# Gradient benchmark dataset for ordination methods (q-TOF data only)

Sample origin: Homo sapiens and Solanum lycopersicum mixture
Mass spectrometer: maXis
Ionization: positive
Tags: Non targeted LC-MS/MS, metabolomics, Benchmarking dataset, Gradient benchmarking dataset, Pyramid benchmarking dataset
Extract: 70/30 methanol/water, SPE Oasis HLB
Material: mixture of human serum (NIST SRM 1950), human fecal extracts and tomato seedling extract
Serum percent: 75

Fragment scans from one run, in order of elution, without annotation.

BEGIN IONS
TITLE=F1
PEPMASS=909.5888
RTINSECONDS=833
281.143 12
305.980 56
307.981 12
311.256 13
314.277 17
491.241 13
497.311 14
653.313 100
654.315 28
655.360 13
659.353 39
747.462 11
747.510 13
769.485 55
770.484 46
END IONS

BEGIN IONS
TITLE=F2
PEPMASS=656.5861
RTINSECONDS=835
135.122 11
280.270 9
282.281 100
283.287 24
303.228 11
323.145 11
639.533 26
END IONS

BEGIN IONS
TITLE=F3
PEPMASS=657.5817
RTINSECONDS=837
145.909 9
175.156 9
254.286 14
264.266 20
282.284 100
283.286 17
284.828 10
335.184 9
355.222 10
371.160 9
620.561 10
638.544 13
639.522 9
END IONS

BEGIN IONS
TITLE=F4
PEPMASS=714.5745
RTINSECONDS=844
135.117 4
147.113 6
184.069 4
233.228 5
245.223 6
250.256 9
262.253 100
263.258 17
264.240 3
272.263 7
280.267 11
337.268 3
339.276 3
504.480 4
516.475 8
517.488 4
518.497 3
534.495 4
535.475 3
599.505 8
600.504 7
696.540 3
END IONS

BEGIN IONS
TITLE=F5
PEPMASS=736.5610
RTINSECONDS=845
109.100 39
134.979 44
175.144 36
176.137 30
177.055 29
184.068 100
201.038 33
392.279 29
422.296 31
454.241 31
464.295 39
599.505 75
600.501 29
601.504 37
621.491 37
622.485 45
627.464 44
733.483 35
END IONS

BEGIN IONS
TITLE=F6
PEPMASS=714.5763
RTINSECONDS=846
233.228 5
245.230 4
250.254 11
251.258 2
262.254 100
263.257 22
264.260 3
272.259 6
280.264 12
281.267 2
504.479 3
516.477 17
517.481 5
518.489 4
534.486 9
535.492 3
696.546 3
697.544 2
END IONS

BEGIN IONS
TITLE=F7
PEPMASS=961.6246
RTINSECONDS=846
94.077 30
341.208 31
681.344 73
682.346 31
683.360 100
684.382 46
736.531 57
END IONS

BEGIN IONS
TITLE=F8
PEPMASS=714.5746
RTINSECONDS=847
233.226 4
245.226 4
250.254 11
262.253 100
263.256 20
272.258 5
280.263 12
281.266 2
504.476 4
516.477 13
517.479 5
518.488 4
534.487 9
535.488 4
696.536 3
END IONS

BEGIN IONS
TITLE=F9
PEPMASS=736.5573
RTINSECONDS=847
320.252 68
482.318 100
483.303 54
621.479 53
END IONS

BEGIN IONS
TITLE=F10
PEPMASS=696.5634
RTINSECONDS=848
233.233 3
245.227 4
250.253 10
251.258 2
254.245 2
262.254 100
263.257 19
272.258 4
280.263 8
504.470 2
516.479 8
517.482 4
518.474 3
519.484 2
534.480 3
622.026 4
END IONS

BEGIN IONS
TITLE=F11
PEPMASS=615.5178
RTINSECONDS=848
95.086 41
107.086 24
109.102 26
135.118 42
137.132 27
145.099 33
147.118 24
149.134 44
161.134 32
173.134 27
175.149 28
189.165 24
227.174 25
259.207 41
261.223 33
263.235 24
335.259 64
336.263 24
337.275 100
541.463 24
597.489 56
598.493 48
END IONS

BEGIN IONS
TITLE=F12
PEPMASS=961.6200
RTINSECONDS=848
95.095 7
97.103 6
337.278 13
338.283 12
365.111 7
405.141 12
521.316 8
681.346 95
682.354 25
683.362 100
684.368 24
736.540 8
737.546 13
799.528 30
800.531 13
END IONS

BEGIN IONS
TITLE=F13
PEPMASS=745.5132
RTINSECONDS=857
109.104 9
168.104 5
184.074 100
190.998 6
194.995 7
262.260 7
307.229 5
313.269 7
467.261 6
491.265 19
492.266 11
495.291 13
496.290 7
550.520 16
551.538 7
573.494 6
575.493 7
603.535 12
END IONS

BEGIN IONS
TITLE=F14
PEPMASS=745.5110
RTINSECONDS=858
134.980 7
184.076 100
215.176 8
239.101 7
243.080 8
244.228 12
306.283 7
307.229 10
325.328 7
469.285 10
491.263 69
492.219 8
492.263 30
493.268 7
494.273 7
495.292 48
496.318 10
532.504 9
550.528 15
573.490 9
574.487 7
729.454 8
END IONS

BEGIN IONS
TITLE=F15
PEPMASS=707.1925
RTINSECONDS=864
93.068 15
134.984 100
184.073 63
223.066 23
261.220 12
298.098 14
299.056 11
355.063 21
356.080 13
357.067 16
358.060 11
361.028 16
429.236 10
451.224 13
534.527 11
573.483 33
574.487 24
576.514 13
595.402 13
595.462 75
596.469 29
597.500 12
END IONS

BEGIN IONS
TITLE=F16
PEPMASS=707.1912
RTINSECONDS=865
134.983 54
184.074 96
223.064 70
224.068 32
225.060 38
226.039 28
285.011 63
286.014 34
299.062 55
300.063 71
301.062 56
355.071 100
356.071 75
357.069 99
358.066 40
359.032 46
360.032 49
361.024 98
373.098 42
573.487 36
595.470 65
596.471 40
END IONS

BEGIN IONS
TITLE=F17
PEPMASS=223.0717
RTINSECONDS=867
96.926 24
96.940 26
97.931 23
102.951 35
141.953 38
142.937 41
155.971 41
177.955 37
191.000 100
207.033 98
209.013 84
210.011 35
END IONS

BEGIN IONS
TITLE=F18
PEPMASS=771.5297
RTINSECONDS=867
109.107 4
149.139 4
179.142 5
184.075 100
185.075 8
227.070 3
277.184 3
277.214 3
310.246 4
313.273 9
314.269 5
363.249 4
491.286 3
493.208 5
493.277 52
494.287 11
495.284 3
519.291 21
520.291 13
589.431 5
599.509 4
769.481 6
END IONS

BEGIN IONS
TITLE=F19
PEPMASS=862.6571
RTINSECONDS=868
252.268 11
264.270 100
265.272 15
266.281 3
282.280 15
283.285 3
490.508 3
502.502 9
503.499 3
504.514 2
520.511 37
521.509 11
522.511 3
844.622 4
END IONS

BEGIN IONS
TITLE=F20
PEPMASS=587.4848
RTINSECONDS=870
95.085 42
107.087 37
109.101 51
119.087 37
121.101 36
133.102 51
135.120 72
145.102 40
147.118 41
149.134 51
159.118 55
161.132 46
163.152 34
173.133 44
217.198 34
261.222 64
309.240 99
335.258 87
495.423 50
558.020 55
569.454 100
570.459 36
END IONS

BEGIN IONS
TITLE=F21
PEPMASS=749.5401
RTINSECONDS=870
93.072 18
109.103 13
123.118 27
133.101 25
145.103 19
147.119 20
163.152 13
184.074 30
187.149 12
217.194 12
235.209 12
243.211 14
261.222 41
307.229 18
309.247 100
310.246 39
335.257 52
336.267 15
337.275 13
569.445 15
587.418 12
587.467 32
END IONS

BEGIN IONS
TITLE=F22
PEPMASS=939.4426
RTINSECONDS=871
301.214 4
493.282 6
519.300 6
771.502 100
772.502 38
773.499 14
774.516 4
937.165 4
END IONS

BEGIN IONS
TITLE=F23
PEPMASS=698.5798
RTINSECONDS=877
97.101 2
124.999 4
184.075 22
194.198 2
195.004 3
250.252 9
256.266 3
262.254 100
263.256 17
280.264 11
281.266 4
337.269 4
500.477 3
502.504 2
503.498 2
518.492 6
519.491 3
573.489 11
574.487 3
END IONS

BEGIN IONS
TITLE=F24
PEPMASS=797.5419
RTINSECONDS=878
123.117 9
184.075 65
185.070 10
243.084 8
335.268 11
391.165 6
497.311 7
519.290 100
520.297 34
END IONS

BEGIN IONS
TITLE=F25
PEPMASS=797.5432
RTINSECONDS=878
121.104 3
149.134 2
184.073 9
185.045 4
241.077 2
243.084 2
335.258 7
336.261 4
337.272 2
497.314 4
519.291 100
520.295 32
521.304 6
END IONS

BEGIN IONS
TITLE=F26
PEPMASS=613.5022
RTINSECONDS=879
109.101 42
121.102 29
133.102 34
135.119 28
145.100 28
147.118 41
149.133 27
159.118 34
163.150 26
171.115 24
173.135 48
175.149 26
187.149 23
201.164 27
259.206 50
261.223 57
333.247 31
335.258 100
337.274 32
521.432 24
595.474 32
596.481 28
END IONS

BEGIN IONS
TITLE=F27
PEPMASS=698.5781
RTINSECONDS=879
184.074 4
250.253 8
256.267 3
262.253 100
263.257 17
280.264 15
281.267 3
500.484 2
518.490 7
519.493 4
680.548 2
END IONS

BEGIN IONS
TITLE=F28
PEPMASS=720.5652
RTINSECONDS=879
95.085 36
115.077 32
148.997 61
184.075 100
548.533 32
573.483 47
595.465 46
596.469 37
END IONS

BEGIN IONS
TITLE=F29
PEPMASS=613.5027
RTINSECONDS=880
95.086 27
109.101 38
121.101 38
123.117 24
131.087 24
133.102 43
135.118 47
147.118 37
149.133 30
159.118 37
161.133 30
173.134 33
175.150 28
259.207 39
261.222 81
333.243 26
335.258 100
336.260 25
337.272 51
521.431 31
539.446 24
595.470 51
END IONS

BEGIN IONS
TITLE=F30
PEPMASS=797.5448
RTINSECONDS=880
184.075 3
185.043 2
335.257 8
336.261 3
497.308 4
519.292 100
520.296 29
521.301 5
END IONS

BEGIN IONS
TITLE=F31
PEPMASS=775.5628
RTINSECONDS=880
121.102 11
133.102 8
135.118 11
147.116 10
149.132 8
159.119 10
161.133 7
173.134 15
187.150 7
259.204 9
261.223 23
277.215 7
301.218 7
335.258 100
336.261 26
337.272 9
351.233 7
369.239 13
387.252 7
405.260 8
613.481 20
614.485 10
END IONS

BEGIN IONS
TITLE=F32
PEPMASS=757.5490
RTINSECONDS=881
95.087 6
107.086 6
121.100 7
131.088 4
133.101 5
135.116 8
147.117 8
149.134 8
159.121 5
165.088 4
184.074 100
185.077 7
199.110 4
261.225 17
301.224 5
303.232 6
327.230 4
335.259 12
336.264 8
351.234 4
369.238 8
479.299 6
END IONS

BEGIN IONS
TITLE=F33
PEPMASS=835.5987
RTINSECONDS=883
95.088 4
107.090 7
109.104 5
133.100 6
147.116 6
161.136 9
173.131 4
184.075 100
185.074 11
187.145 6
189.162 6
259.207 4
261.220 11
262.230 12
317.245 6
329.155 7
335.256 38
336.255 15
337.273 10
375.122 6
595.491 6
613.477 6
END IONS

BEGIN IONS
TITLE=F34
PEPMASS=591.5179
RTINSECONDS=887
95.085 8
97.102 4
121.098 6
123.120 6
131.085 6
135.119 7
149.133 11
161.136 7
163.147 7
173.136 11
239.238 12
243.209 17
244.214 4
257.245 6
261.223 62
262.227 12
313.274 100
314.280 18
317.249 7
335.257 70
336.266 13
573.482 9
END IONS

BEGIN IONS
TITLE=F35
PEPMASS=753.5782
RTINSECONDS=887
109.100 8
135.118 7
145.101 5
149.136 6
153.130 5
173.134 6
184.076 12
243.208 11
261.222 18
262.225 6
313.274 100
314.274 16
317.244 5
335.259 43
336.267 8
337.254 4
342.277 10
573.480 7
709.396 9
710.375 7
711.379 15
712.385 11
END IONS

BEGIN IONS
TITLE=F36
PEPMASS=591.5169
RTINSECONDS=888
95.087 11
109.102 9
131.088 6
135.118 10
137.133 7
147.119 7
149.133 8
159.117 8
161.135 9
173.133 7
177.163 7
239.235 7
243.214 13
244.213 6
261.223 58
262.226 12
313.273 100
314.277 30
317.247 9
335.258 70
336.262 17
573.484 8
END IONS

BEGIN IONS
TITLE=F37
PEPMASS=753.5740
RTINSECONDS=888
123.119 4
135.121 9
173.131 5
179.145 4
184.072 10
239.234 8
243.213 9
261.220 38
262.225 7
303.231 4
313.272 100
314.279 22
317.249 5
335.258 50
336.256 10
342.277 5
369.245 4
573.489 11
709.378 11
710.390 6
711.373 7
712.391 7
END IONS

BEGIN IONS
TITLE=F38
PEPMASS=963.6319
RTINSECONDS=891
228.035 41
255.167 38
313.276 99
314.277 40
335.259 100
336.270 38
683.353 86
684.361 52
END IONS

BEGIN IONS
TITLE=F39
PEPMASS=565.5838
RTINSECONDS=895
195.141 7
253.069 6
281.110 5
281.291 9
282.279 83
283.271 6
283.292 6
284.277 5
299.312 24
300.311 9
309.323 12
310.312 100
311.318 30
327.337 19
445.306 5
563.153 6
END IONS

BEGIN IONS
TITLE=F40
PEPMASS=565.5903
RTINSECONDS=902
281.295 13
282.281 95
283.282 18
285.300 2
299.263 2
299.306 18
300.307 4
309.326 12
310.310 100
311.315 18
312.318 3
327.338 13
328.340 6
END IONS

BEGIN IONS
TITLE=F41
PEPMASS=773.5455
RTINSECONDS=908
97.103 23
115.070 12
184.074 100
185.074 14
211.090 18
403.291 16
493.278 18
495.285 43
496.285 20
519.286 21
520.289 14
599.494 13
END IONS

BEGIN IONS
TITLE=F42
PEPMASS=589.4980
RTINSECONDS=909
82.077 4
95.084 5
109.103 5
117.070 4
119.086 4
121.091 3
123.111 4
135.116 4
149.132 5
163.107 4
177.163 4
205.160 5
261.223 5
310.311 4
311.259 14
325.282 4
335.255 17
558.024 9
571.491 3
587.446 4
587.545 100
589.493 13
END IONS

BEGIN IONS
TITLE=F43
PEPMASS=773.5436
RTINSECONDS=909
91.041 5
97.030 9
117.076 5
145.047 7
183.071 7
184.075 55
185.076 6
203.059 6
243.084 5
277.180 12
283.158 5
311.256 8
335.257 10
493.274 15
494.282 7
495.293 100
496.294 35
497.310 6
519.297 56
520.291 15
521.310 7
614.444 5
END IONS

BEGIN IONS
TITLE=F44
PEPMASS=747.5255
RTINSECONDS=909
91.055 7
115.040 8
135.117 6
184.073 54
185.048 13
233.185 7
259.200 8
263.189 8
275.207 6
307.223 13
311.258 11
313.282 11
335.257 11
469.282 10
491.264 60
492.259 28
497.306 49
499.304 7
573.493 13
617.479 9
709.384 100
710.383 41
END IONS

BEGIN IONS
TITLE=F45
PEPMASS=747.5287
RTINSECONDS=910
95.087 6
109.100 4
121.104 7
127.039 7
145.099 5
147.117 6
184.073 19
185.046 6
307.230 7
313.276 6
314.274 4
469.270 4
470.290 4
491.261 100
492.267 37
493.279 4
497.307 44
498.315 21
499.312 6
585.445 4
709.375 38
710.390 13
END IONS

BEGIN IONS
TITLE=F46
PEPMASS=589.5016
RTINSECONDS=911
95.085 16
107.090 11
109.106 13
147.118 21
149.136 11
159.117 11
163.116 9
187.149 11
201.161 9
261.223 27
262.219 8
309.241 16
311.257 38
312.258 10
335.261 28
497.427 11
515.441 9
558.022 13
571.466 21
572.485 8
587.476 9
587.549 100
END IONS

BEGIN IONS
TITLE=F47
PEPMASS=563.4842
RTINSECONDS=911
109.100 6
121.103 11
133.103 5
135.117 5
149.133 9
189.163 5
205.197 5
215.181 26
233.191 16
239.239 6
281.294 14
282.280 100
283.286 10
299.308 20
307.226 17
308.231 6
309.326 16
310.311 86
311.318 12
313.274 46
314.278 7
327.336 12
END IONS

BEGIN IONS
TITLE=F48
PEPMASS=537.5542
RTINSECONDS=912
281.296 12
282.279 100
283.284 25
284.288 3
299.307 13
300.311 2
END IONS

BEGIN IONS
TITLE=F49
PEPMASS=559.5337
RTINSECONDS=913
153.034 41
205.200 53
271.098 38
307.225 52
313.274 100
END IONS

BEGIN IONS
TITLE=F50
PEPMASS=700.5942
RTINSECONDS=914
107.085 3
147.117 3
184.073 21
201.160 2
239.237 3
252.270 10
256.268 2
261.225 3
264.269 100
265.275 18
266.282 2
282.278 17
283.279 3
285.244 2
317.254 2
520.513 7
521.499 3
573.496 12
574.493 5
575.506 3
683.559 6
684.532 2
END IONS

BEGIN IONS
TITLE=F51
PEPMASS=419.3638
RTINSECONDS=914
99.043 10
153.055 100
154.059 16
159.117 5
END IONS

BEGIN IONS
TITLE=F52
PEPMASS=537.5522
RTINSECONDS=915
281.294 14
282.279 100
283.282 19
284.284 2
299.306 14
300.308 3
END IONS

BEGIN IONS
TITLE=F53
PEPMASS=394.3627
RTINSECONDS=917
97.098 17
123.085 20
134.096 100
322.252 62
323.244 17
END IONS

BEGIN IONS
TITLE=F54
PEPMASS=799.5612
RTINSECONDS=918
109.103 14
127.041 14
133.091 12
184.072 91
203.049 18
335.258 19
337.265 21
499.322 20
519.292 71
521.253 12
521.305 100
522.312 37
END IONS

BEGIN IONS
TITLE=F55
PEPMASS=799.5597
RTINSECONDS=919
97.029 4
123.121 5
133.100 4
175.144 3
184.077 5
185.043 3
237.107 3
243.083 8
261.222 4
335.257 9
337.276 9
338.277 6
497.305 3
499.336 4
519.188 3
519.295 97
520.293 22
521.206 3
521.305 100
522.314 25
523.309 8
END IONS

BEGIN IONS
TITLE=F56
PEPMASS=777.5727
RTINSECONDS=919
95.086 9
121.100 15
123.041 8
147.117 15
159.118 17
161.136 11
184.077 26
187.142 13
207.141 8
243.211 8
261.218 12
263.236 20
317.250 12
335.261 47
336.265 21
337.272 100
338.282 30
339.276 8
499.331 8
597.480 8
615.497 21
759.552 9
END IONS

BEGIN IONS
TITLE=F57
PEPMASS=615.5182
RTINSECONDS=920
95.087 31
109.101 49
121.104 44
123.118 35
133.101 32
135.117 37
137.135 28
147.119 43
149.134 47
159.117 29
161.134 43
173.135 36
175.149 32
201.161 28
259.207 34
261.225 71
301.253 27
335.257 100
337.276 97
523.449 27
597.486 72
598.495 39
END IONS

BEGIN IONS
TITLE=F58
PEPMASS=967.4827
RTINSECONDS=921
335.261 5
519.289 11
521.304 4
522.303 6
799.418 5
799.530 100
800.457 6
800.536 56
801.543 26
END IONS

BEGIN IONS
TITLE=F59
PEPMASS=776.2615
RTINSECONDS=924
167.057 19
184.074 11
223.063 38
224.063 10
225.044 19
285.011 36
297.088 15
299.062 64
300.064 8
301.068 9
303.020 8
341.018 10
355.070 100
356.073 34
357.067 15
359.030 54
360.030 21
361.028 9
371.101 27
372.100 14
429.087 18
430.087 13
END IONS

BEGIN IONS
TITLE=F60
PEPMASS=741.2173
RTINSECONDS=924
147.065 10
149.045 11
167.056 36
184.074 9
221.082 13
225.045 28
226.046 8
239.095 31
281.050 19
285.010 12
299.062 100
300.064 32
301.059 17
341.021 6
344.974 14
345.972 9
355.068 17
359.030 46
360.028 18
361.026 9
415.037 23
429.089 9
END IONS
